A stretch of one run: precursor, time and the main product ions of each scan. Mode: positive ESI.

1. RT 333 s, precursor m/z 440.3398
85.0264 [24]
113.0700 [17]
142.9373 [17]
144.1019 [24]
183.0691 [4]
197.2254 [18]
198.0666 [16]
232.1409 [16]
232.9806 [8]
238.8891 [26]
239.1503 [20]
295.1623 [17]
319.7991 [15]
320.9662 [2]
324.2010 [16]
325.1360 [16]
375.2705 [13]
386.1114 [15]
390.1414 [20]
397.1739 [6]
401.1575 [10]
401.2332 [3]
415.1900 [22]
416.2520 [13]
421.2556 [19]
423.2123 [22]
425.3211 [11]
428.8172 [8]
438.3252 [12]
440.3333 [100]

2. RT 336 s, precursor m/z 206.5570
103.0783 [40]
105.0322 [47]
115.0787 [27]
142.0949 [9]
146.9727 [26]
160.9920 [29]
161.9910 [25]
179.0009 [34]
189.1029 [36]
189.1494 [26]
195.0445 [100]
197.0118 [44]
204.0545 [29]

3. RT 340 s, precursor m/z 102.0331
81.5199 [100]
84.9567 [100]
88.0220 [73]
88.5244 [36]
97.0318 [91]
99.5282 [76]
100.5289 [12]

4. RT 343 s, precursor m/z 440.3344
85.0264 [27]
109.1018 [31]
125.0354 [29]
129.0484 [23]
137.1340 [30]
138.0528 [24]
140.0760 [28]
156.1070 [22]
171.0613 [24]
173.0744 [28]
217.2083 [24]
249.0359 [28]
261.1704 [30]
262.9307 [28]
355.1864 [37]
359.2404 [20]
363.2985 [21]
368.9548 [20]
371.2532 [8]
397.1660 [19]
399.2050 [16]
400.1867 [16]
401.2572 [29]
411.1735 [23]
420.3504 [17]
420.7336 [18]
420.8437 [31]
421.2353 [16]
422.2192 [21]
425.1449 [10]
438.2004 [15]
438.3257 [100]
440.3405 [57]

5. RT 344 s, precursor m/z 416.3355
117.1459 [13]
129.0756 [17]
144.1000 [14]
145.0534 [20]
145.1013 [17]
146.0511 [17]
167.1809 [18]
211.0618 [15]
239.9443 [16]
264.2768 [10]
312.1560 [15]
316.2047 [11]
317.2590 [10]
319.2823 [10]
327.0999 [14]
334.1994 [13]
339.2532 [26]
354.1458 [23]
355.9025 [9]
366.3516 [10]
369.2643 [15]
377.1950 [16]
380.1156 [14]
381.3219 [12]
386.0921 [13]
397.2970 [14]
399.1894 [23]
404.2016 [19]
408.1359 [12]
409.1727 [10]
412.8726 [5]
414.2188 [9]
414.3159 [11]
416.3382 [100]

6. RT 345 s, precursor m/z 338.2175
109.0956 [83]
133.0606 [78]
243.1173 [100]
271.1855 [46]
272.0997 [80]
308.0637 [31]
315.8124 [56]
336.2267 [59]

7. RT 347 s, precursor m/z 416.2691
117.0878 [13]
125.0933 [38]
129.0552 [57]
140.0666 [41]
151.0201 [55]
151.0983 [100]
167.1449 [43]
175.0126 [25]
176.0345 [37]
229.1521 [43]
232.9322 [42]
289.2834 [34]
289.6927 [9]
291.1834 [24]
303.0597 [40]
319.2836 [73]
320.2951 [35]
320.8062 [48]
336.2375 [47]
336.3106 [39]
357.1524 [42]
359.1226 [67]
359.1539 [56]
374.2433 [45]
379.2130 [34]
381.7140 [28]
393.1591 [42]
397.0157 [42]
399.2330 [35]
400.1869 [28]
400.2346 [40]
401.2573 [34]
404.1376 [24]
414.2672 [49]
414.3344 [34]

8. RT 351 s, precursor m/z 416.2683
107.0743 [6]
151.1003 [80]
153.0546 [19]
220.9364 [14]
225.0777 [11]
275.1908 [10]
277.1830 [10]
288.9184 [9]
292.0252 [15]
302.1605 [10]
303.0631 [17]
303.1946 [9]
307.3138 [4]
319.2847 [100]
320.0873 [10]
320.2829 [15]
321.1552 [10]
322.3569 [18]
325.2580 [16]
325.7494 [6]
336.3081 [25]
337.3178 [14]
355.2165 [17]
357.1599 [11]
369.1569 [17]
373.8972 [9]
387.9027 [11]
414.3117 [5]

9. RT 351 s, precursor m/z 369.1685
90.9804 [17]
107.0722 [21]
113.1319 [21]
121.1012 [20]
122.9789 [9]
129.0552 [30]
142.9373 [21]
169.1944 [20]
185.9179 [18]
187.0255 [26]
217.1498 [19]
223.1344 [19]
250.8399 [13]
251.9873 [23]
268.2586 [30]
291.1053 [14]
291.2274 [21]
305.2021 [19]
323.1891 [26]
327.1646 [20]
337.9274 [22]
342.8752 [14]
345.1686 [12]
349.2210 [20]
367.2417 [32]
369.1700 [100]

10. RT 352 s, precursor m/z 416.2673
85.1035 [29]
96.9203 [25]
99.1187 [41]
127.1449 [23]
133.0858 [29]
151.0962 [52]
154.1066 [29]
193.1207 [29]
229.0618 [20]
230.9008 [16]
231.0518 [47]
257.2434 [24]
273.1598 [20]
277.0869 [25]
305.1708 [9]
305.2195 [19]
307.0386 [9]
319.2872 [100]
320.2928 [44]
322.2977 [11]
330.0836 [6]
336.3379 [28]
337.3137 [18]
339.2516 [17]
340.1712 [10]
355.2576 [17]
356.2663 [13]
360.9003 [26]
374.2509 [17]
381.1665 [27]
414.2672 [18]
414.3279 [34]

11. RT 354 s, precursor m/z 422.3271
85.0283 [16]
144.1043 [13]
148.0978 [13]
177.1703 [12]
195.1398 [13]
216.9183 [11]
240.1258 [15]
243.2108 [26]
295.9654 [13]
311.1275 [15]
317.1773 [13]
320.2222 [13]
320.2908 [14]
321.2903 [13]
322.2175 [10]
327.2556 [10]
327.6643 [11]
335.1883 [12]
337.2368 [11]
341.2660 [100]
341.3196 [20]
342.2673 [27]
342.3120 [18]
366.2789 [16]
371.1957 [13]
374.2853 [18]
378.8992 [11]
378.9650 [12]
381.1630 [11]
381.1935 [11]
387.0963 [12]
387.2723 [12]
399.1731 [23]
414.8538 [20]
420.3584 [15]
422.3307 [67]

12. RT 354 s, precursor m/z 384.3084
81.0843 [55]
86.0302 [73]
113.1461 [67]
135.0006 [36]
139.0707 [58]
151.0958 [100]
187.1532 [56]
223.2055 [47]
241.2114 [46]
242.2128 [26]
262.7340 [53]
267.2581 [34]
306.2864 [43]
325.2327 [34]
331.3053 [47]
340.0574 [44]
348.1071 [62]
348.9273 [42]
351.0435 [17]
363.1355 [7]
367.1317 [37]
369.1685 [35]
382.1527 [30]

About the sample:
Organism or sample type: Homo sapiens
Instrument: maXis
Study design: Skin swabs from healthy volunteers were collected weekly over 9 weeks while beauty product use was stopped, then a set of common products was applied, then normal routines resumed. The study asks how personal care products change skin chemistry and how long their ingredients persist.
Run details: method: C18 positive ESI, maXis Q-TOF; time: week 0.5; material: skin swab, Armpit; treatment: personal products before study; clinical group: healthy
Study: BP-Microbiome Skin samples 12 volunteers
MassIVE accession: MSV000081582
